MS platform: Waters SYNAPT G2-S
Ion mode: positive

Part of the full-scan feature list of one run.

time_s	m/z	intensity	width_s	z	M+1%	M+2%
799	719.838	8.0e2	12	-	-	-
799	121.041	7.2e2	12	-	-	-
799	125.071	7.0e2	28	-	-	-
799	118.065	2.6e2	33	-	-	-
802	120.081	1.1e3	20	-	-	-
807	137.965	2.9e3	16	-	-	-
807	133.930	2.5e3	16	-	-	-
807	130.959	1.9e3	16	-	-	-
807	133.064	1.6e3	16	-	-	-
807	122.965	1.6e3	21	-	-	-
807	231.908	1.4e3	13	-	-	-
807	125.965	1.1e3	13	-	-	-
807	112.968	1.1e3	28	-	-	-
807	127.957	8.8e2	13	-	-	-
807	160.949	8.3e2	21	-	-	-
807	154.968	5.2e2	16	-	-	-
810	184.885	2.9e3	16	-	-	-
810	108.962	2.6e3	16	-	-	-
810	156.890	2.1e3	16	-	-	-
810	109.970	1.9e3	21	-	-	-
810	213.889	1.5e3	12	-	-	-
810	197.917	1.4e3	12	-	-	-
810	241.885	1.4e3	12	-	-	-
810	114.966	7.7e2	23	-	-	-
810	110.977	4.0e2	23	-	-	-
810	134.943	2.9e2	51	-	-	-
815	230.891	1.5e3	24	-	-	-
815	116.975	1.1e3	36	-	-	-
815	105.964	9.0e2	16	-	-	-
815	121.958	5.6e2	33	-	-	-
815	115.980	5.2e2	33	-	-	-
815	139.965	4.7e2	31	-	-	-
815	100.933	4.6e2	39	-	-	-
815	185.885	4.3e2	39	-	-	-
815	220.113	3.6e2	31	-	-	-
818	144.993	1.6e3	49	-	-	-
818	246.862	3.6e2	68	-	-	-
823	192.922	1.4e3	41	-	-	-
823	149.955	8.2e2	28	-	-	-
823	160.966	5.2e2	36	-	-	-
823	201.927	4.3e2	44	-	-	-
823	151.947	4.3e2	20	-	-	-
823	145.930	3.8e2	47	-	-	-
826	111.969	1.5e3	36	-	-	-
826	124.956	1.0e3	60	-	-	-
826	138.960	6.8e2	23	-	-	-
826	217.860	5.5e2	56	-	-	-
826	127.979	4.0e2	31	-	-	-
826	308.862	3.4e2	47	-	-	-
826	172.409	3.3e2	44	-	-	-
826	187.406	2.7e2	63	-	-	-
826	142.930	2.5e2	23	-	-	-
826	408.820	2.4e2	35	-	-	-
826	198.399	2.3e2	31	-	-	-
826	221.897	2.2e2	28	-	-	-
826	277.892	2.0e2	23	-	-	-
830	142.967	2.6e3	51	-	-	-
830	262.858	2.0e3	36	-	-	-
830	172.978	1.9e3	47	-	-	-
830	131.951	1.7e3	51	-	-	-
830	191.932	1.1e3	31	-	-	-
830	201.956	1.1e3	67	-	-	-
830	276.884	1.1e3	43	-	-	-
830	135.993	9.5e2	36	-	-	-
830	192.933	8.1e2	36	-	-	-
830	196.411	6.9e2	31	-	-	-
830	177.902	5.8e2	75	-	-	-
830	392.814	5.6e2	47	-	-	-
830	412.763	5.1e2	28	-	-	-
830	136.462	4.5e2	32	-	-	-
830	165.922	4.4e2	70	-	-	-
830	193.949	4.2e2	35	-	-	-
830	128.972	4.1e2	55	-	-	-
830	183.918	3.9e2	31	-	-	-
830	278.342	3.6e2	36	-	-	-
830	260.889	3.1e2	44	-	-	-
830	337.857	3.1e2	36	-	-	-
830	190.954	2.8e2	20	-	-	-
830	178.909	2.8e2	31	-	-	-
830	157.897	2.6e2	31	-	-	-
835	223.907	1.5e3	51	-	-	-
835	192.925	1.1e3	24	-	-	-
835	303.884	9.3e2	35	-	-	-
835	218.867	7.6e2	47	-	-	-
835	322.890	4.9e2	23	-	-	-
835	210.934	4.5e2	55	-	-	-
835	240.392	4.1e2	20	-	-	-
835	168.925	3.9e2	43	-	-	-
835	210.408	3.8e2	20	-	-	-
835	408.852	3.6e2	23	-	-	-
835	409.760	3.6e2	31	-	-	-
835	179.938	3.2e2	20	-	-	-
835	171.420	3.2e2	31	-	-	-
835	293.856	2.9e2	41	-	-	-
835	226.395	2.6e2	44	-	-	-
835	221.162	2.1e2	44	-	-	-
835	223.957	2.1e2	36	-	-	-
835	280.096	1.8e2	60	-	-	-
835	347.821	1.8e2	40	-	-	-
838	279.864	1.2e3	55	1	26	-
838	275.889	1.2e3	36	-	-	-
838	411.757	1.1e3	39	-	-	-
838	188.938	9.6e2	63	-	-	-
838	234.863	9.4e2	55	-	-	-
838	367.827	8.4e2	31	-	-	-
838	219.929	6.4e2	24	-	-	-
838	172.862	6.4e2	44	-	-	-
838	258.889	5.1e2	39	-	-	-
838	325.867	4.0e2	31	-	-	-
838	267.371	3.9e2	24	-	-	-
838	453.786	3.5e2	31	-	-	-
838	193.940	3.5e2	39	-	-	-
838	210.945	3.4e2	47	-	-	-
838	131.974	3.2e2	32	-	-	-
838	183.957	3.2e2	47	-	-	-
838	298.857	2.9e2	24	-	-	-
838	471.791	2.5e2	36	-	-	-
838	101.987	2.3e2	21	-	-	-
838	204.949	2.1e2	47	-	-	-
838	426.768	1.7e2	32	-	-	-
843	263.904	4.0e2	62	-	-	-
843	305.928	3.6e2	40	-	-	-
843	343.810	3.4e2	52	-	-	-
843	155.961	2.8e2	64	-	-	-
843	135.946	2.6e2	35	-	-	-
843	116.928	2.2e2	44	-	-	-
846	402.809	4.1e2	39	-	-	-
846	194.938	3.3e2	24	-	-	-
846	129.983	2.7e2	47	-	-	-
846	205.415	2.6e2	39	-	-	-
846	274.891	2.5e2	39	-	-	-
846	205.882	2.0e2	23	-	-	-
846	313.846	1.9e2	28	-	-	-
851	153.917	3.9e2	39	-	-	-
851	211.927	3.1e2	39	-	-	-
851	309.866	2.4e2	31	-	-	-
851	311.939	2.4e2	40	-	-	-
851	174.878	2.2e2	31	-	-	-
851	261.920	2.0e2	36	-	-	-
851	289.917	2.0e2	36	-	-	-
851	408.859	1.9e2	36	-	-	-
851	304.800	1.7e2	52	-	-	-
851	376.849	1.6e2	32	-	-	-
851	181.413	1.5e2	20	-	-	-
851	446.805	1.4e2	36	-	-	-
854	197.906	8.6e2	24	-	-	-
854	250.957	4.5e2	32	-	-	-
854	379.786	2.3e2	52	-	-	-
854	267.878	1.7e2	31	-	-	-
858	138.964	5.6e2	51	-	-	-
858	267.869	3.3e2	11	-	-	-
858	242.891	3.2e2	28	-	-	-
858	156.966	3.1e2	55	-	-	-
858	386.840	2.9e2	39	-	-	-
858	379.819	2.0e2	31	-	-	-
858	197.928	1.6e2	20	-	-	-
858	543.694	1.4e2	32	-	-	-
858	264.906	1.3e2	31	-	-	-
862	445.804	4.0e2	59	-	-	-
866	228.887	5.7e2	51	-	-	-
866	251.908	5.3e2	44	-	-	-
866	224.950	2.0e2	20	-	-	-
866	412.758	1.8e2	28	-	-	-
866	295.870	1.8e2	44	-	-	-
870	191.922	4.0e2	16	-	-	-
870	270.919	2.7e2	40	-	-	-
870	308.855	2.3e2	44	-	-	-
874	235.170	1.7e2	31	-	-	-
